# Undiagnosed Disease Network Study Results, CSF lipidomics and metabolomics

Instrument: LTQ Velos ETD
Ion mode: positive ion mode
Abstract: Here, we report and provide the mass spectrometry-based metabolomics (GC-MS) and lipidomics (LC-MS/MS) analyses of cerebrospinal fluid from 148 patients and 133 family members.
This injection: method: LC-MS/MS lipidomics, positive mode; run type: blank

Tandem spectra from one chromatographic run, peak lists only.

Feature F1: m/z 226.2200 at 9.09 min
100.1208 845
140.1225 105
141.1496 783
166.1852 999
169.2110 150
180.1389 219
184.1001 105
192.2471 136
208.1342 974
209.0963 217

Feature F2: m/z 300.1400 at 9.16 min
194.0571 43
215.9454 47
240.2334 94
241.1456 62
244.9576 47
255.1564 54
265.2332 49
268.1228 44
282.2731 425
283.2533 999

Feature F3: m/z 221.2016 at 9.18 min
109.0177 129
161.1111 295
163.1310 144
165.0878 152
175.2227 194
177.1473 86
179.1659 181
193.1286 152
203.1359 999
204.2074 216

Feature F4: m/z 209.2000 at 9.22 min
113.1149 78
139.1842 226
149.1020 348
152.1982 109
163.1490 119
167.1260 252
182.2192 261
191.0734 999
192.2408 150
209.2013 648

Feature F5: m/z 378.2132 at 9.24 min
99.1305 332
115.1042 230
157.1994 236
195.1578 252
248.1859 255
318.9054 237
342.2691 175
343.2361 439
360.3472 999
361.1728 749

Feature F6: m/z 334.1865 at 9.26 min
97.1036 357
101.0533 296
113.0071 256
115.1059 204
149.0286 222
169.1764 243
171.0710 291
299.1322 280
316.1693 428
317.1399 999

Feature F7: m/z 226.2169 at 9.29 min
86.1113 906
123.1532 209
141.0948 615
150.1175 164
166.1119 886
167.1167 999
168.1497 188
184.1402 141
208.1542 998
209.1665 169

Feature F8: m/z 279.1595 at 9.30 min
149.0238 999
279.1580 148

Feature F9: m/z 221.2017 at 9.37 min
125.0992 121
161.2083 242
162.1535 110
163.1648 248
165.1183 181
175.1108 254
179.0576 282
193.1968 249
203.1891 999
204.2039 167

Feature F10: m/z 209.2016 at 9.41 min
139.1121 223
149.0918 445
151.1364 148
152.1700 259
153.1728 90
163.1441 91
167.0926 353
182.2065 294
191.1046 999
192.1239 190

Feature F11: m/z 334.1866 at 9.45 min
97.1186 438
99.0994 270
101.0978 444
113.0730 399
115.1410 273
169.0981 345
171.0735 455
298.9624 243
316.1652 404
317.1934 999

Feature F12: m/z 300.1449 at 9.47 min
240.2472 76
241.2264 86
254.2399 155
255.1930 57
272.1809 55
282.2356 433
283.2219 999

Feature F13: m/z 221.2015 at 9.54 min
125.1382 105
159.1965 75
161.1631 177
161.9532 108
163.1369 163
175.1570 237
179.2216 166
193.1005 119
203.1054 999
204.2049 106

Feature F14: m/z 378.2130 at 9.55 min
95.0861 498
97.0643 546
99.0440 999
123.0812 720
128.0361 369
131.0710 433
141.0915 513
168.0584 435
169.1144 358
277.0179 419

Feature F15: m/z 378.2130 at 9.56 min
97.0567 133
99.0295 205
157.0827 135
314.9266 219
318.0656 303
320.2665 141
337.1542 186
343.3104 337
360.1697 999
361.2177 869

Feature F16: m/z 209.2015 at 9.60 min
124.1449 72
139.1160 195
149.0448 334
151.1582 148
152.1405 207
153.1354 88
163.1219 124
181.2042 84
182.1984 331
191.0666 999

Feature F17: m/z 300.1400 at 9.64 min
199.0700 7
225.1623 8
241.1856 24
242.1768 7
254.1046 8
264.2350 15
265.1338 25
282.2282 47
283.2043 148
300.1369 999

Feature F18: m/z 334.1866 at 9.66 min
97.0765 309
101.1150 344
113.1163 240
115.0369 214
149.0633 263
157.0874 206
171.1428 331
299.1589 280
316.0894 294
317.1270 999

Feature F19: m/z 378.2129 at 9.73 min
91.8830 331
97.0645 703
99.0438 999
123.0798 398
128.0827 366
141.0907 597
171.1063 335
249.2434 431
325.6610 365
360.1151 431

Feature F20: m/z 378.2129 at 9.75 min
97.0213 231
99.1017 205
113.0279 168
123.0459 191
292.9694 187
318.1096 221
333.9691 168
343.2748 179
360.1497 924
361.1385 999

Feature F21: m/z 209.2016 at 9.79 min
123.1286 53
149.1306 414
151.0417 92
163.1544 157
166.9740 513
177.1702 63
182.1671 422
191.1039 999
209.2036 782

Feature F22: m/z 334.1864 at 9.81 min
97.0739 463
101.0991 318
109.1377 253
113.0620 294
167.0748 232
169.1123 321
171.0322 366
298.9221 233
316.2886 375
317.0927 999

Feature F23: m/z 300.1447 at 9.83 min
121.1114 7
226.1895 8
237.1504 7
241.1781 18
242.3070 10
264.1282 11
265.2468 5
282.2500 37
283.1471 128
300.1486 999

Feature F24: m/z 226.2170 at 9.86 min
100.1213 999
126.0901 85
141.0767 707
150.1353 271
169.1884 197
180.2276 99
194.2007 72
198.2450 128
208.1535 902
209.2258 326

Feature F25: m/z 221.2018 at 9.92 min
161.1685 122
162.1211 35
165.0978 63
175.1353 179
179.0851 94
185.1389 30
193.0468 72
203.1815 457
204.0997 124
221.1991 999

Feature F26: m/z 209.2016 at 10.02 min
113.1484 41
135.1190 56
149.0777 467
153.1630 43
163.1906 46
167.1498 307
181.2305 102
191.0895 999
209.1996 818

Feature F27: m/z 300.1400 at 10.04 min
100.0627 54
212.0975 68
223.1652 83
225.1012 54
240.1592 130
241.0964 64
243.2130 49
257.2470 52
282.1844 445
283.1798 999

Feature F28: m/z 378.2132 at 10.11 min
97.0646 593
99.0441 999
123.0798 515
135.9273 323
141.0915 531
236.1077 325
262.0504 380
302.1698 348
320.1801 336
370.9711 473

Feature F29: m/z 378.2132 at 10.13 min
99.0309 446
111.0799 199
113.0759 214
141.1264 221
155.1579 201
318.0656 356
334.1938 244
343.1745 224
360.1904 999
361.1956 934

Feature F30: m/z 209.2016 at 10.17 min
123.1294 65
149.1146 464
151.1183 89
152.1293 242
153.1575 91
163.2091 92
167.1260 350
182.2019 221
191.1707 999
192.1871 88

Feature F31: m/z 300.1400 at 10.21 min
179.1768 72
223.1773 50
240.2379 91
241.0862 73
242.1503 128
254.2448 45
258.0461 43
265.2664 51
282.1670 276
283.2114 999

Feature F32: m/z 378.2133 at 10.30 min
97.0649 565
99.0442 999
115.0757 627
134.0300 299
141.0920 509
171.1082 336
196.9093 304
257.7437 347

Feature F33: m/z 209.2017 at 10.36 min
113.0539 63
135.0878 80
139.1503 263
149.0464 323
151.1598 109
152.1909 153
167.1426 384
181.0883 66
191.0740 999
192.2323 118

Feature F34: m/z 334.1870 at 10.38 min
97.0889 389
101.0187 399
109.1298 230
113.0906 329
115.1455 382
149.0804 255
169.0611 347
171.0977 292
316.2415 421
317.1545 999

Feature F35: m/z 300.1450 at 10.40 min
171.1827 55
225.0339 91
240.1570 120
241.2740 142
242.2599 69
257.2568 82
258.0715 92
265.1580 121
282.1938 395
283.1389 999

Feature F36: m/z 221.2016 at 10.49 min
111.0669 52
150.8443 41
161.0639 123
163.1469 106
165.0459 83
177.2204 90
179.1662 99
193.1828 171
203.1055 999
204.1304 186

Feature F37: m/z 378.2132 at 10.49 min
97.0644 999
99.0447 774
115.0755 662
123.0810 689
131.0718 770
191.1725 571
268.7728 588
326.7682 566
345.7364 569
360.1146 985

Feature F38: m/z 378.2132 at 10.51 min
99.1081 499
113.0434 235
155.1797 186
157.0763 190
314.9108 225
318.2365 456
334.1805 220
343.2134 356
360.2181 999
361.2141 786

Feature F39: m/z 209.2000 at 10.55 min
135.1304 53
139.1122 168
149.0479 415
151.1030 139
152.1755 194
153.1780 145
163.1619 94
167.0122 383
182.2266 348
191.1291 999

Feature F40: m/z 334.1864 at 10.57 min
97.1055 290
99.1320 209
149.0993 256
157.1628 167
166.9971 246
169.1115 414
171.0197 471
299.1110 241
316.3209 322
317.2372 999

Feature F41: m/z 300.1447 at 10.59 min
240.2424 86
241.0743 176
264.2594 74
265.2159 46
282.0550 223
283.1319 999

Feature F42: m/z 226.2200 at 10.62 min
86.0969 922
123.0962 211
141.1226 373
150.1733 188
166.1904 595
167.2180 999
169.0585 117
184.2018 89
208.1339 754
209.1553 276

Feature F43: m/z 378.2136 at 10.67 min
97.0648 555
98.0472 294
99.0439 999
108.9398 325
141.0918 433
154.0255 391
209.8200 386
329.0249 375
360.1168 590
360.1908 403

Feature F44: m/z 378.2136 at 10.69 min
99.0033 478
113.0401 201
137.1221 194
248.1768 233
293.0700 238
318.0367 297
320.0831 180
343.1432 255
360.1958 999
361.0927 832

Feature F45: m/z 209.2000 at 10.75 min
100.1060 87
139.1582 181
149.0436 428
151.1964 76
152.1139 221
163.1485 72
167.0691 354
191.1194 883
192.2406 164
209.1995 999

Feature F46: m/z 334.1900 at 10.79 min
101.0970 324
113.1298 352
115.1558 306
141.0658 240
167.1070 249
169.1365 305
171.1321 424
299.1825 266
316.1882 470
317.1993 999

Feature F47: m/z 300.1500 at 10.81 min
211.0713 7
212.0844 8
240.1906 15
249.0209 6
254.2014 9
265.1584 16
266.2567 8
282.1413 73
283.0947 116
300.1486 999

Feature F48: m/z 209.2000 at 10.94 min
100.1351 72
135.1199 106
139.0992 212
149.0766 350
151.1492 88
163.1574 68
167.0885 308
182.1842 329
191.0928 999
192.1065 159

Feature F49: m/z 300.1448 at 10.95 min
227.1406 41
240.2716 110
241.1271 70
254.2171 105
255.2210 51
282.2163 431
283.1984 999

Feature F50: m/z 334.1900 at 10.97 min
97.1113 339
99.0740 318
101.0461 568
109.0790 289
113.0632 375
149.0934 303
169.1031 450
257.1537 331
316.2252 373
317.1448 999

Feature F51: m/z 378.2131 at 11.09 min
97.1287 395
99.1304 492
113.0894 295
248.1797 255
318.0160 456
319.1372 359
342.3519 276
343.1539 287
360.2726 999
361.2603 972

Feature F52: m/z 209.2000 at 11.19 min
135.1719 58
139.1427 137
149.0490 502
151.1711 82
152.1653 169
153.1085 117
163.1676 156
167.1472 451
191.0854 999
192.2373 157

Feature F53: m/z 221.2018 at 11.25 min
113.0227 121
161.1236 263
161.9602 71
165.0653 95
175.1494 361
177.1754 78
179.1218 290
193.1628 225
203.1070 999
204.0666 176

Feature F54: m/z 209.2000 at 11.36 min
121.1588 56
124.1458 59
135.1291 85
139.1799 240
149.0336 577
151.1756 139
163.1368 87
167.0832 359
191.0721 999
192.1189 83

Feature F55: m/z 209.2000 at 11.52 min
135.1096 66
139.1674 193
149.0903 574
151.0482 122
153.0763 87
163.1199 74
167.0928 419
182.1926 252
191.0827 999
192.1772 132

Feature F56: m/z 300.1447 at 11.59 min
195.1987 87
200.2071 62
240.1933 195
241.2647 67
245.1139 59
254.1408 123
255.2430 69
264.2066 61
282.1768 572
283.1879 999

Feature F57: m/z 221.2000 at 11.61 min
111.0320 67
161.1085 192
161.9930 65
165.1503 99
175.1014 219
177.1874 68
179.1627 236
193.1770 132
203.1168 999
204.1731 180

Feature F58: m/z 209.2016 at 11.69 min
123.1456 75
135.1788 68
139.1093 164
149.0439 445
153.1164 86
167.0443 459
173.1945 64
182.1990 262
191.1007 999
192.1536 178

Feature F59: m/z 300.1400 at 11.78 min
212.1802 67
214.7682 96
226.2712 59
240.2150 205
241.1611 121
254.2072 91
257.2940 63
265.1024 88
282.0852 457
283.1897 999

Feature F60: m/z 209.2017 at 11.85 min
135.1107 63
149.0103 532
163.1962 64
167.0842 360
173.1838 40
181.2253 71
191.1625 999
192.1835 121

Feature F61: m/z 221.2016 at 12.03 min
111.0837 35
161.1295 48
163.1467 101
165.1772 38
175.1556 171
179.1191 100
193.1775 43
203.1484 503
204.1381 142
221.2027 999

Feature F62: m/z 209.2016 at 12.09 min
124.1364 93
139.1758 283
149.0354 651
152.0571 260
153.0783 165
167.0747 496
180.9832 83
182.2059 393
191.0742 999
192.1998 156

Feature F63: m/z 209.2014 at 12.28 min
139.0974 170
149.1487 616
151.0972 102
152.1764 238
153.1866 94
163.1217 139
167.0985 515
181.2259 97
182.2270 332
191.1230 999

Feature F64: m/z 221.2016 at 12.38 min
133.1705 97
161.1770 264
162.0727 161
165.0322 121
177.1795 111
179.1706 257
189.1482 117
193.1793 114
203.1444 999
204.1935 257

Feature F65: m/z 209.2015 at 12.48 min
124.1528 58
137.1382 53
149.0579 467
151.1902 125
163.1880 103
167.2024 256
191.0324 999

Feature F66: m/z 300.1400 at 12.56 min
186.1527 62
240.1386 109
241.0954 139
254.2068 154
264.2585 62
265.1968 44
276.7968 60
282.3346 555
283.1871 999

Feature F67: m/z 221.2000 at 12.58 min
125.0368 88
133.1041 65
151.0287 66
162.1447 121
163.1682 192
165.1098 189
177.2069 236
193.1268 108
203.1490 999
204.1183 232

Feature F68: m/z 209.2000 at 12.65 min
121.1149 60
149.0700 437
151.1392 105
152.1381 172
163.1402 61
167.1074 333
168.0755 43
191.0430 999
192.0874 113
209.2016 698

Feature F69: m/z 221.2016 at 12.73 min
81.1105 57
113.1538 44
125.0745 57
133.1046 122
161.1742 265
163.2083 212
165.0985 73
179.1388 269
180.0923 57
203.1723 999

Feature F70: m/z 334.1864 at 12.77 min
97.1168 330
101.1271 491
113.0450 267
115.1015 281
149.1430 294
167.1660 278
169.1591 284
171.0976 514
316.1943 413
317.2062 999

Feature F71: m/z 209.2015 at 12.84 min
139.1599 265
149.0340 472
151.0863 63
152.1783 224
153.1920 92
163.1292 63
167.0328 338
181.1685 78
191.0870 999
192.1705 75

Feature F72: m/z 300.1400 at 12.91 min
179.1751 43
211.2121 40
212.2485 60
222.2582 41
240.1200 69
241.1168 56
264.0316 76
282.3114 313
283.2691 999

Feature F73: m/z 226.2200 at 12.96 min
86.0803 331
100.1014 471
123.1642 88
141.1616 242
150.1444 170
166.1148 287
167.1511 437
208.1633 244
209.1037 96
226.2190 999

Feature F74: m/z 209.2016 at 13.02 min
100.1366 81
133.0407 68
135.1323 74
139.1535 293
149.0359 649
152.1859 329
153.1369 70
167.1901 449
191.0952 999
192.1427 170

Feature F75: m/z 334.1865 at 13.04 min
97.0965 400
99.0873 191
101.0965 340
109.0688 207
113.0102 292
115.0424 241
123.1093 177
171.0963 259
316.0381 407
317.1489 999

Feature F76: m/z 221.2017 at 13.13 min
125.1476 33
137.1509 45
151.0820 54
161.1255 88
163.1592 109
175.1866 103
179.1609 71
203.1678 490
204.0694 160
221.1996 999

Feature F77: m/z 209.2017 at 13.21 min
113.0578 75
135.1439 80
139.1137 304
149.0722 621
151.0952 99
153.1431 116
167.0933 368
182.2037 367
191.1099 999
192.2343 113

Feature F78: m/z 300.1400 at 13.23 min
189.1860 63
240.2596 162
241.2022 143
254.1771 90
258.3103 104
259.2890 76
264.0912 66
265.1686 93
282.1694 461
283.1091 999

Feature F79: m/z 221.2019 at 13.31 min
109.1372 74
133.1324 71
147.0818 84
161.0779 140
162.0637 106
163.1520 260
165.1808 166
179.1986 177
203.0848 999
204.1759 337

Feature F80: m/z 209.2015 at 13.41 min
124.1567 139
139.1793 236
149.1203 477
152.1998 256
153.1287 107
163.1648 125
166.9340 477
182.2164 413
191.0544 999
192.1785 156

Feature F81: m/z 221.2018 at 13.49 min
125.1685 68
161.0852 218
162.1902 117
163.0901 246
165.2126 110
175.1083 281
179.0615 393
193.2177 170
203.1309 999
204.0787 319

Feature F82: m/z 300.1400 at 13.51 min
179.1858 51
212.1170 109
240.1565 70
241.1076 164
242.2498 97
253.8858 61
264.7822 97
281.2469 54
282.2881 380
283.2264 999

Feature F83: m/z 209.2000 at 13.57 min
124.0562 91
135.1038 85
139.1332 307
149.0724 431
151.1958 152
163.1844 99
166.1784 69
167.0986 473
191.1036 999
192.1486 88

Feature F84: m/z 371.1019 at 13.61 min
149.0451 57
266.9996 555
281.0522 94
285.0104 999
299.0624 59
355.0706 859

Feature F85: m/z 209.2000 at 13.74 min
139.0987 249
148.9697 484
151.1861 120
153.2024 154
163.1765 75
166.1451 72
167.0405 372
173.1192 52
182.2361 419
191.1728 999

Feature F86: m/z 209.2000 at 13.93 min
113.0289 96
139.1464 201
148.9854 547
151.1168 112
153.1443 83
163.1458 139
167.0771 369
182.2324 428
191.0864 999
192.2270 151

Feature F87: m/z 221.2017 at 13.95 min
109.1434 161
161.1200 219
162.0357 100
163.1930 215
165.2115 129
175.1711 165
177.0572 128
179.1601 178
203.1885 999
204.1171 369

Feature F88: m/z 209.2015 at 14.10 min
109.1207 41
139.1551 249
149.0573 471
151.1260 91
152.1597 207
166.1809 58
167.0302 350
182.2099 402
191.0963 999
192.1751 113

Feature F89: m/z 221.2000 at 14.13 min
109.1160 76
113.0961 64
125.0000 62
161.1929 147
163.1645 365
165.0676 80
175.1688 139
179.1453 81
193.1930 152
203.2526 999

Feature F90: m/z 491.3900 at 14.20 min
90.9824 180
128.9536 245
133.0859 271
164.9209 999
291.3632 163
357.1484 496
371.1631 946
435.1312 275
461.2165 185
469.9799 179

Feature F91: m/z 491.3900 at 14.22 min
270.3076 159
403.1567 280
429.0935 163
431.1803 399
432.2496 158
433.2952 431
447.0576 181
473.2332 999
474.2526 308
483.0802 683

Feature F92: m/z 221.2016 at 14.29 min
147.1292 66
161.1672 275
162.0549 90
163.0617 230
165.1193 64
175.2012 257
179.1377 216
193.2102 74
203.1758 999
204.0430 221

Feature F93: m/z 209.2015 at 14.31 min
113.1544 52
121.1373 53
149.0989 783
152.1084 259
153.2018 117
163.1040 65
167.1436 485
177.2289 42
191.1328 999
192.1089 128

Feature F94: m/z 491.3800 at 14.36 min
131.0051 185
164.9205 923
224.7797 192
301.8878 206
357.1476 468
371.1639 999
435.1270 297

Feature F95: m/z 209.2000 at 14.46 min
113.0464 43
124.0997 74
139.1152 201
149.0634 466
151.1455 110
163.1287 54
167.0739 470
181.1348 62
191.0793 999
192.1860 123

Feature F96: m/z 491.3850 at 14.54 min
128.9528 395
164.9204 999
195.0987 272
197.0793 283
255.1141 261
261.9111 240
289.1367 249
357.1450 523
371.1634 914
435.1220 377

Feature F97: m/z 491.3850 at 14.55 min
403.0740 304
431.0008 362
433.2037 509
455.1497 262
456.2767 218
472.6565 217
473.3958 853
474.2353 554
482.7849 999
483.4159 404

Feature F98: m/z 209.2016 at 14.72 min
124.1535 84
135.1152 73
139.0981 206
149.0558 453
152.1101 212
153.1753 128
163.2108 70
166.9783 402
191.1624 999
192.1452 162

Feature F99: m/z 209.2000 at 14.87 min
100.1333 109
113.0837 94
149.0337 462
151.0065 94
153.1656 142
163.0955 73
167.1320 337
182.1914 325
191.1131 999
192.2173 95

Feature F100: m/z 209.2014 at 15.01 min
135.1202 53
139.1633 269
149.0170 559
151.1100 62
152.0963 190
163.2017 92
167.0197 530
191.0778 999
192.1616 115
209.1979 886
